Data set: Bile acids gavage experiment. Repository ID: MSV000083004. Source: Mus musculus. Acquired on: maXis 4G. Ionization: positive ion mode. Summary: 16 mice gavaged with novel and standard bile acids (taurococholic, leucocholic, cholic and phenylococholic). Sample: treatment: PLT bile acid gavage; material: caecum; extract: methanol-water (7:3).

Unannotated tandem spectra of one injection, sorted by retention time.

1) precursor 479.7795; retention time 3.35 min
strong (>30%): 185.166
medium (5-30%): 447.254 333.213 328.185 300.154 283.140 246.180 229.118 228.136 213.159 202.083 201.124 187.073 186.168 159.115 147.114 129.104 86.101
weak (<5%): 414.197 301.149 297.151 272.158 159.080

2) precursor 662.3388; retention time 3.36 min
strong (>30%): 662.341 660.350 660.317 599.342 397.199 385.223 384.221 383.224 279.130 215.138
medium (5-30%): 659.407 659.364 644.338 634.320 511.295 477.181 429.208 415.218 379.198 357.211 356.231 339.194 333.144 326.172 315.157 285.152 258.114 247.110 244.131 243.133 229.119 228.134 173.130 171.115 136.079 129.103

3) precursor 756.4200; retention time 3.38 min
strong (>30%): 485.270 467.261 272.160
medium (5-30%): 756.422 589.318 570.345 468.257 457.282 439.267 372.193 371.221 368.190 331.170 327.203 314.168 300.204 288.154 283.139 273.162 266.151 255.109 244.132 243.136 230.113 228.136 219.131 215.142 201.123 197.132 187.109 158.096 157.136 136.080 130.052 129.101 110.073

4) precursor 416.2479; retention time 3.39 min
strong (>30%): 401.283 300.117 288.201 271.176 243.135 215.140 203.105 199.182 175.121 171.078 161.094 143.084 116.075 86.102
medium (5-30%): 384.257 318.125 272.177 231.100 229.154 227.178 225.123 223.106 216.143 213.090 201.124 197.130 189.087 185.095 173.134 172.078 156.112 155.082 143.122 136.081 120.085 102.061

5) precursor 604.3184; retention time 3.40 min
strong (>30%): 604.322 550.280 520.276 275.173 219.148 215.139 206.118 180.104 150.094 129.105 120.085
medium (5-30%): 551.296 521.288 455.267 454.273 442.266 384.226 366.213 354.215 263.174 234.139 230.134 230.077 229.153 229.123 221.131 211.143 209.091 187.144 185.131 185.092 175.119 173.127 162.092 136.076 86.103

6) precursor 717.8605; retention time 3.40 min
strong (>30%): 299.172 186.087
medium (5-30%): 717.869 716.342 715.421 715.329 714.381 665.357 588.259 568.784 521.276 446.236 396.218 391.157 358.199 353.187 342.242 335.184 329.180 301.176 279.132 271.172 261.090 254.148 245.121 244.132 244.091 243.130 229.117 228.135 226.118 215.138 187.100 159.090 147.113 147.079

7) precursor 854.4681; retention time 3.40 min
strong (>30%): 669.374 668.370 651.347 555.289 538.262
medium (5-30%): 854.470 852.392 652.346 650.372 641.374 640.376 623.343 556.292 542.316 540.311 539.269 528.292 527.302 523.289 510.265 469.264 442.196 427.230 425.178 356.198 341.217 328.158 314.148 300.164 229.150 228.130 215.137 213.124 187.106 186.080 86.102

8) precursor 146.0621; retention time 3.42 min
strong (>30%): 146.062 130.046 129.050 128.051
medium (5-30%): 127.044 119.053 102.042 101.044
weak (<5%): 117.060 77.048

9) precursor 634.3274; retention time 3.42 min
strong (>30%): 634.331 632.374 284.124 244.165 229.155 201.087 173.092
medium (5-30%): 632.315 580.309 534.798 534.293 505.777 501.224 430.193 402.189 391.193 390.205 372.172 355.193 355.161 331.122 261.159 258.113 247.108 245.127 245.078 243.139 229.110 215.139 215.102 213.123 213.090 187.109 187.072 183.115 155.084

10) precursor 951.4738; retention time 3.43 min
strong (>30%): 951.477
medium (5-30%): 949.506 725.289 587.266 569.250 502.237 500.236 452.261 402.166 401.165 374.234 372.146 365.214 330.125 302.131 286.139 260.162 228.137 217.159 215.133 204.084
weak (<5%): 946.080 934.410 931.398 901.394 833.396 679.333 650.317 598.278 591.339 508.233 494.212 468.238 349.185 226.083 201.125

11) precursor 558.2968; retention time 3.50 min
strong (>30%): 428.209 400.223 360.193 330.154 315.128 263.139 231.100 229.156 229.121 215.138 201.124 197.127 187.107
medium (5-30%): 556.330 429.197 316.113 300.166 293.115 279.139 245.186 245.119 244.164 244.133 230.121 228.136 217.085 216.098 211.149 199.114 187.076 183.153 171.114 155.082 147.116 143.121 136.078

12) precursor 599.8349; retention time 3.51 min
strong (>30%): 599.841 520.800 492.791 492.292 397.207 371.228 342.201 313.151 282.183 248.159 229.155 229.116 201.122 198.090 155.083 136.076 127.090
medium (5-30%): 564.322 521.304 510.287 372.235 326.168 270.108 263.137 252.137 245.112 243.136 227.101 215.139 199.093 171.113 169.096 159.081 147.118 129.104 86.104

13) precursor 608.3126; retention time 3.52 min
strong (>30%): 265.116 237.123
medium (5-30%): 606.313 606.267 589.334 502.245 412.208 405.174 387.164 382.191 362.161 344.153 322.189 276.125 266.120 263.138 249.121 248.161 245.122 244.165 243.134 238.126 235.118 231.107 229.155 215.141 215.103 207.126 173.094 166.064 147.115 136.080 130.089 129.105 120.083
weak (<5%): 110.074

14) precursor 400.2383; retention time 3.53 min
strong (>30%): 185.094 143.120 120.085
medium (5-30%): 332.161 329.192 298.176 296.168 280.166 272.169 256.144 255.144 245.127 229.155 219.149 217.133 212.137 201.123 199.180 185.165 175.120 173.130 171.115 170.065 169.136 167.082 157.098 156.084 147.115 144.124 136.079 129.106 116.074 115.090 110.074 103.060 86.102

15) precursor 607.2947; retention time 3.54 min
strong (>30%): 265.117 237.122
medium (5-30%): 607.301 605.314 589.320 473.226 444.218 415.213 412.179 377.175 359.186 341.178 326.214 314.166 279.133 277.153 270.108 266.122 263.144 238.125 235.118 233.163 229.158 229.122 227.140 215.142 201.122 197.128 186.127 173.127 155.084 147.116 136.078 133.092 130.088 129.107

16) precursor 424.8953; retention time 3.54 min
strong (>30%): 317.217 226.119 204.135 130.089 129.106
medium (5-30%): 356.224 339.206 325.065 318.216 282.076 263.140 255.059 245.076 243.144 228.136 227.175 217.082 215.137 213.051 209.093 202.085 199.184 197.130 187.107 186.125 185.059 181.063 150.020 147.115 143.047 136.078 120.084 102.060 86.102 84.086 84.051

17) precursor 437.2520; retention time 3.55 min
strong (>30%): 245.149 229.153 211.144 201.122 173.129 132.068 120.083
medium (5-30%): 428.259 323.092 292.203 279.169 273.139 265.100 246.150 243.133 232.142 231.113 229.117 227.140 215.135 197.129 187.144 187.085 183.150 174.131 169.134 159.088 157.136 155.083 143.119 136.080 130.105 130.091 129.104 110.076 86.102

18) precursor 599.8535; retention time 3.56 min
strong (>30%): 599.857 371.227
medium (5-30%): 584.362 514.801 510.293 441.769 441.271 397.207 372.229 342.199 326.171 318.185 282.181 229.121 203.141 201.122 171.115 169.099 143.120 120.085
weak (<5%): 598.347 598.312 597.328 567.338 398.214 372.181 272.166 229.155 215.140 200.141 199.181 185.096 175.120 147.116 129.107 86.102

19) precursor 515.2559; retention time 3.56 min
strong (>30%): 446.259 251.120
medium (5-30%): 447.261 442.274 428.249 350.149 288.131 282.145 280.122 279.116 271.138 252.123 248.160 219.114 207.105 206.100 191.119 171.115 143.120 120.084 104.058
weak (<5%): 306.145 253.120 243.143 230.153 199.108

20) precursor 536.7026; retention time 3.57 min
strong (>30%): 276.156 261.160 233.163 215.142 205.121 201.124 159.079
medium (5-30%): 536.704 454.229 428.263 421.730 419.223 332.195 272.171 263.138 262.154 258.113 242.151 229.156 213.123 212.102 211.146 187.145 187.108 185.168 183.154 182.080 175.119 173.095 171.113 157.137 147.117 136.075 120.084 110.074 86.100

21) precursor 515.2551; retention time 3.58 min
strong (>30%): 446.259 251.121
medium (5-30%): 447.260 442.276 428.245 350.153 306.143 282.145 279.115 271.141 253.121 252.124 248.162 219.112 206.100 191.118 171.116 143.121 120.085 104.057
weak (<5%): 349.205 300.151 288.135 207.108 201.122 199.108 129.105

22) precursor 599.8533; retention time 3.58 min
strong (>30%): 599.860 229.154 143.122 120.084
medium (5-30%): 597.330 546.265 516.242 514.802 441.769 441.270 397.197 371.227 371.195 342.192 326.170 318.179 258.107 243.131 242.146 231.170 229.117 227.176 219.153 215.139 203.099 201.122 197.125 187.107 187.074 185.163 185.095 175.120 171.114 159.095 136.079 86.102

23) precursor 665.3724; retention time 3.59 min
strong (>30%): 229.119 219.136 201.124
medium (5-30%): 665.375 663.365 663.324 662.393 662.318 608.331 604.321 603.316 599.332 513.288 486.258 401.204 387.179 385.187 330.168 318.198 263.138 258.143 249.127 242.188 235.105 230.125 229.153 220.139 215.139 213.091 199.144 187.112 175.119 173.130 159.081 129.106 120.085

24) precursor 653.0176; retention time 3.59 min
strong (>30%): 651.351 650.845 639.382 568.343 244.167 171.114 143.120
medium (5-30%): 640.387 609.794 596.656 596.323 595.984 574.287 569.348 534.250 509.766 500.755 493.197 459.247 402.698 393.691 358.205 341.181 337.151 325.183 320.193 302.133 245.116 231.098 229.152 215.137 203.104 172.122 120.085 102.060 86.100

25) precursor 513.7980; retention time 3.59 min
strong (>30%): 446.260 251.122
medium (5-30%): 447.263 442.279 428.253 300.159 286.134 285.149 282.147 279.115 263.137 252.126 248.164 229.154 229.123 228.133 227.174 215.141 213.160 211.147 211.109 206.100 201.124 199.185 191.119 187.108 185.131 183.148 171.113 147.115 143.120 136.078 129.107 120.084 104.056 86.102

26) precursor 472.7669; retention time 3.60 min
strong (>30%): 428.260 242.150
medium (5-30%): 429.263 411.231 370.207 343.196 331.206 299.168 276.134 259.177 248.139 243.137 232.140 231.113 230.126 229.155 215.139 215.116 214.154 197.130 175.120 171.114 169.135 143.120 131.121 120.085 112.092 101.075 86.102
weak (<5%): 344.194 342.207 245.128 231.173 217.133 129.069

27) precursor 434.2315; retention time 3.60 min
strong (>30%): 345.223 232.140 175.121 129.106
medium (5-30%): 356.227 346.224 328.198 325.065 282.070 259.092 255.061 245.076 243.144 233.144 231.096 230.078 226.120 217.082 215.140 215.114 213.049 209.093 202.084 199.181 197.129 185.057 184.072 181.063 158.094 157.062 143.049 102.059 87.060 86.102 84.086 84.050

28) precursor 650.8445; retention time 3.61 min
strong (>30%): 650.848
medium (5-30%): 642.336 596.320 569.344 568.345 536.310 488.159 458.306 402.693 359.117 244.165 232.140 230.078 215.140 171.114 143.120
weak (<5%): 642.839 639.384 609.809 596.656 595.985 594.322 593.828 586.401 574.286 510.266 500.753 493.200 465.202 459.240 435.241 345.225 337.146 325.189 203.102 175.124

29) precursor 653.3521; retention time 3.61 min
strong (>30%): 651.347 650.847
medium (5-30%): 653.348 651.850 642.334 639.382 596.322 569.348 568.348 493.203 488.162 458.306 359.120 345.224 244.165 232.138 230.079 171.114 143.122
weak (<5%): 642.838 640.391 595.985 536.317 509.765 402.701 393.693 229.155 202.088 201.123

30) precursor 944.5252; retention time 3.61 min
strong (>30%): 944.535
medium (5-30%): 941.518 941.469 940.791 893.794 729.380 723.255 695.807 650.837 639.334 601.296 592.240 501.230 481.209 474.272 468.235 449.144 429.197 415.226 403.138 394.211 347.170 342.131 327.163 309.110 299.140 279.168 263.137 258.137 240.104 235.111 229.157 229.122 226.070 187.070 173.130
